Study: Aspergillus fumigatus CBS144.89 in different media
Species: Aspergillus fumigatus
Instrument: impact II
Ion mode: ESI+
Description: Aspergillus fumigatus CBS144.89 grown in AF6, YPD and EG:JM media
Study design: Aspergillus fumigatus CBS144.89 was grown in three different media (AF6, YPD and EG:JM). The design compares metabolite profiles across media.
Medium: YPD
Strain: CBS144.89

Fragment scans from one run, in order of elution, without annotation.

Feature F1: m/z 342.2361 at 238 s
(229.1503, 100)
(199.1756, 79)
(231.1665, 31)
(178.1175, 30)
(136.0559, 29)
(183.1436, 14)
(250.1416, 13)
(230.1531, 11)
(278.1838, 10)
(339.1895, 10)
(194.0862, 9)
(197.0858, 9)
(197.1229, 9)
(211.1392, 9)

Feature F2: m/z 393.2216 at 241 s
(309.1784, 100)
(230.1344, 71)
(128.1008, 59)
(216.1185, 40)
(212.1236, 27)
(164.1015, 23)
(198.1077, 21)
(263.1719, 18)
(150.0857, 17)
(310.1817, 16)
(231.1660, 15)
(273.1782, 15)
(357.1998, 15)
(339.1895, 15)

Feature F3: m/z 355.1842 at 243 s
(212.1235, 100)
(211.1396, 55)
(194.1126, 40)
(309.1783, 37)
(319.1627, 14)
(213.1261, 12)
(139.0809, 7)
(310.1820, 6)
(167.0763, 6)
(166.1171, 6)
(195.1159, 5)
(230.1343, 5)
(221.1240, 5)
(235.1039, 5)

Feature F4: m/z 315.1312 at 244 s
(283.1048, 100)
(211.0819, 100)
(167.0550, 67)
(247.0828, 58)
(239.0775, 45)
(235.0822, 38)
(265.0939, 20)
(185.0658, 18)
(284.1078, 18)
(236.0891, 16)
(222.0742, 15)
(212.0851, 13)
(219.0871, 12)
(195.0502, 12)

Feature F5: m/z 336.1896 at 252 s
(318.1789, 100)
(160.0939, 64)
(120.0752, 35)
(178.0811, 23)
(173.1231, 22)
(319.1819, 21)
(177.0970, 13)
(272.1732, 10)
(160.0703, 10)
(161.0992, 9)
(205.0922, 8)
(164.1014, 7)
(215.0772, 5)
(219.1451, 5)

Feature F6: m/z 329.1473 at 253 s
(120.0753, 100)
(173.1231, 28)
(136.0698, 23)
(165.0491, 16)
(121.0784, 10)
(169.1281, 8)
(283.1046, 7)
(216.1180, 6)
(182.0765, 6)
(147.0382, 4)
(219.0870, 4)
(301.1153, 3)
(275.1000, 3)
(183.0859, 3)

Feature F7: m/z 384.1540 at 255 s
(324.1321, 100)
(381.1436, 60)
(278.1260, 56)
(294.1209, 42)
(222.0989, 32)
(235.0824, 30)
(382.2321, 26)
(250.1302, 20)
(325.1349, 19)
(320.1374, 18)
(382.1468, 15)
(348.1323, 12)
(365.1488, 12)
(283.1622, 11)

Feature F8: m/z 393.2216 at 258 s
(128.1009, 100)
(230.1348, 76)
(309.1785, 34)
(273.1779, 33)
(212.1236, 20)
(264.0952, 20)
(164.1013, 18)
(216.1185, 15)
(231.1665, 15)
(160.0913, 14)
(136.0694, 14)
(198.1071, 14)
(227.1710, 12)
(180.0966, 9)

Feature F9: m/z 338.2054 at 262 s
(175.1176, 100)
(320.1944, 59)
(161.1016, 38)
(183.1438, 25)
(274.1883, 18)
(176.1225, 13)
(193.1285, 12)
(321.1975, 12)
(229.1503, 6)
(179.1125, 5)
(177.1323, 5)
(162.1063, 5)
(221.1238, 4)
(147.0858, 3)

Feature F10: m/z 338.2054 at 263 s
(175.1176, 100)
(320.1943, 48)
(183.1440, 47)
(176.1223, 15)
(274.1883, 14)
(193.1284, 13)
(161.1016, 12)
(321.1974, 9)
(229.1502, 5)
(177.1322, 5)
(221.1238, 5)
(245.1821, 3)
(147.0857, 3)
(275.1919, 2)

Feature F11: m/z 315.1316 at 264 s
(211.0819, 100)
(239.0774, 77)
(283.1047, 51)
(235.0823, 27)
(167.0549, 23)
(247.0829, 18)
(212.0853, 14)
(240.0807, 12)
(265.0939, 12)
(284.1081, 9)
(195.0505, 8)
(185.0658, 6)
(236.0872, 6)
(222.0743, 6)

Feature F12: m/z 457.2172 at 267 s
(178.0809, 100)
(136.0696, 21)
(337.1737, 14)
(373.1742, 11)
(280.1149, 11)
(179.0843, 11)
(295.1624, 9)
(160.0701, 5)
(291.1675, 4)
(278.1360, 4)
(174.1070, 4)
(214.0816, 4)
(150.0854, 4)
(250.1400, 3)
